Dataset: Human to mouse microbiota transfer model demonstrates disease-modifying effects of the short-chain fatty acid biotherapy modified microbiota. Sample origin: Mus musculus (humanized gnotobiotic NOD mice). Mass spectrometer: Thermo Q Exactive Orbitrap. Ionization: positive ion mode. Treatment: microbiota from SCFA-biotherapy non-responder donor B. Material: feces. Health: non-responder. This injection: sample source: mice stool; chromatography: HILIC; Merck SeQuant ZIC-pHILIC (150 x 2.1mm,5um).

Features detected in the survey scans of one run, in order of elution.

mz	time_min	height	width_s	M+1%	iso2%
190.087	7.89	2.7e6	15	-	-
333.157	7.89	2.6e6	17	-	-
432.150	7.89	2.3e6	25	-	-
316.191	7.89	2.0e6	16	-	-
463.124	7.89	1.6e6	15	-	-
356.171	7.89	1.5e6	7	-	-
363.127	7.89	1.3e6	11	-	-
197.082	7.89	1.3e6	15	-	-
198.088	7.91	4.3e6	13	-	-
234.088	7.91	3.9e6	13	-	-
346.150	7.91	3.9e6	19	-	-
151.062	7.91	3.5e6	10	-	-
235.061	7.91	2.7e6	18	-	-
324.108	7.91	2.5e6	45	-	-
301.087	7.91	1.6e6	17	-	-
359.181	7.91	1.5e6	28	-	-
306.098	7.91	1.4e6	25	-	-
349.140	7.92	2.4e6	24	-	-
293.064	7.94	5.5e6	16	-	-
228.107	7.94	3.1e6	59	-	-
214.071	7.94	2.8e6	31	-	-
456.120	7.94	2.6e6	15	-	-
315.155	7.94	2.1e6	23	-	-
173.093	7.94	2.0e6	14	-	-
267.098	7.94	1.6e6	65	-	-
210.088	7.94	1.6e6	13	-	-
261.145	7.94	1.5e6	26	-	-
414.140	7.95	3.1e6	47	-	-
349.160	7.95	2.2e6	15	-	-
374.144	7.95	2.2e6	21	-	-
373.234	7.95	1.2e6	10	-	-
245.103	7.97	3.6e6	31	-	-
435.177	7.97	2.3e6	14	-	-
311.075	7.97	1.4e6	31	-	-
269.162	7.98	3.0e6	20	-	-
233.103	7.98	2.8e6	29	-	-
628.187	7.98	2.4e6	31	-	-
335.136	7.98	2.4e6	15	-	-
227.092	7.98	2.1e6	60	-	-
484.122	7.98	1.8e6	13	-	-
286.108	7.98	1.7e6	20	-	-
223.061	7.98	1.5e6	15	-	-
316.154	7.98	1.4e6	23	-	-
290.172	7.98	1.4e6	30	-	-
182.049	7.98	1.3e6	8	-	-
275.113	7.98	1.3e6	32	-	-
467.251	7.98	1.3e6	32	-	-
194.118	8.00	3.9e6	24	-	-
128.071	8.00	3.4e6	25	-	-
318.155	8.00	3.2e6	26	-	-
518.262	8.00	1.8e6	48	-	-
130.087	8.00	1.6e6	27	-	-
397.163	8.00	1.5e6	32	-	-
259.081	8.00	1.3e6	9	-	-
335.160	8.01	3.6e6	33	-	-
189.088	8.01	3.5e6	12	-	-
268.104	8.03	3.7e6	12	-	-
399.187	8.03	2.0e6	15	-	-
132.045	8.03	1.7e6	13	-	-
377.193	8.03	1.5e6	6	-	-
350.161	8.03	1.4e6	10	-	-
347.124	8.03	1.4e6	24	-	-
332.151	8.03	1.2e6	14	-	-
318.098	8.04	5.1e6	18	25	-
111.044	8.04	4.4e6	20	-	-
395.203	8.04	1.8e6	51	-	-
639.324	8.04	1.7e6	24	-	-
332.114	8.04	1.4e6	17	-	-
405.107	8.06	2.3e6	11	-	-
140.071	8.06	2.0e6	49	-	-
209.093	8.06	1.6e6	31	-	-
440.145	8.06	1.5e6	14	-	-
249.086	8.06	1.2e6	15	-	-
169.076	8.07	2.2e6	13	-	-
364.160	8.07	2.1e6	26	-	-
118.065	8.07	1.7e6	16	-	-
356.170	8.07	1.3e6	9	-	-
418.162	8.09	6.0e6	14	27	-
397.113	8.09	5.6e6	54	22	-
128.049	8.09	4.8e6	14	-	-
164.107	8.09	3.5e6	15	-	-
356.133	8.09	2.6e6	102	-	-
240.144	8.09	1.8e6	14	-	-
408.213	8.09	1.6e6	41	-	-
227.128	8.09	1.5e6	53	-	-
383.123	8.09	1.2e6	6	-	-
495.246	8.09	1.2e6	10	-	-
150.092	8.10	4.5e6	16	-	-
223.108	8.10	4.4e6	25	-	-
228.135	8.10	2.9e6	14	-	-
192.048	8.10	2.9e6	15	-	-
291.134	8.10	2.8e6	17	-	-
246.087	8.10	1.7e6	18	-	-
192.101	8.10	1.6e6	21	-	-
393.165	8.10	1.2e6	7	-	-
221.095	8.12	2.1e6	25	-	-
286.177	8.12	1.6e6	25	-	-
449.193	8.12	1.3e6	43	-	-
396.225	8.12	1.2e6	15	-	-
306.156	8.13	3.4e6	35	-	-
